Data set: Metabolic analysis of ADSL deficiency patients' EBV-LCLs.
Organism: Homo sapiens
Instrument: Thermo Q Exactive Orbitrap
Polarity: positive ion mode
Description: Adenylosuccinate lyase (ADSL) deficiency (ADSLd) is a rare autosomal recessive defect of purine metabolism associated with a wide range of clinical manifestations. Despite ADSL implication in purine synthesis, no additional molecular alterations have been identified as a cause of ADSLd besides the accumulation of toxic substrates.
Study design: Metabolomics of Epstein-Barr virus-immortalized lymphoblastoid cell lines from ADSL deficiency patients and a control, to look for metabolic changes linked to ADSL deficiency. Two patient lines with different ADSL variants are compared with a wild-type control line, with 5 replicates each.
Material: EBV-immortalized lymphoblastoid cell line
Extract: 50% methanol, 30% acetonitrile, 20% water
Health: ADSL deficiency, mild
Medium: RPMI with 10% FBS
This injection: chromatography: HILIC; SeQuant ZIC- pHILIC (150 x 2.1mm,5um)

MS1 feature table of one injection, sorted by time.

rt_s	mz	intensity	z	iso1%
576	147.984	1.7e5	-	-
576	465.208	1.6e5	-	-
576	125.084	1.6e5	-	-
576	196.073	1.5e5	-	-
578	136.048	4.7e5	-	-
578	472.265	1.9e5	-	-
579	95.060	6.3e5	-	-
579	132.097	5.5e5	-	-
579	174.011	3.4e5	-	-
579	112.087	3.4e5	-	-
579	164.092	2.3e5	-	-
579	87.078	2.1e5	-	-
579	249.156	1.1e5	-	-
579	246.133	1.1e5	-	-
580	263.146	4.7e5	-	-
580	72.055	2.5e5	-	-
580	138.055	2.4e5	-	-
580	213.123	2.2e5	-	-
580	270.148	2.0e5	-	-
580	194.080	9.7e4	-	-
580	173.117	8.7e4	-	-
581	178.059	7.9e5	-	-
581	365.146	2.8e5	-	-
581	325.154	2.3e5	-	-
581	239.983	7.3e4	-	-
583	104.107	7.3e5	-	-
583	149.100	1.9e5	-	-
583	576.233	1.1e5	-	-
583	115.050	9.7e4	-	-
583	302.074	9.6e4	-	-
584	132.085	7.8e5	-	-
584	132.090	7.3e5	-	-
585	132.037	5.8e5	-	-
585	401.214	2.0e5	-	-
585	271.166	1.9e5	-	-
585	87.079	1.6e5	-	-
586	162.112	9.3e5	-	-
586	202.180	2.3e5	-	-
586	204.123	2.0e5	-	-
586	304.300	1.5e5	-	-
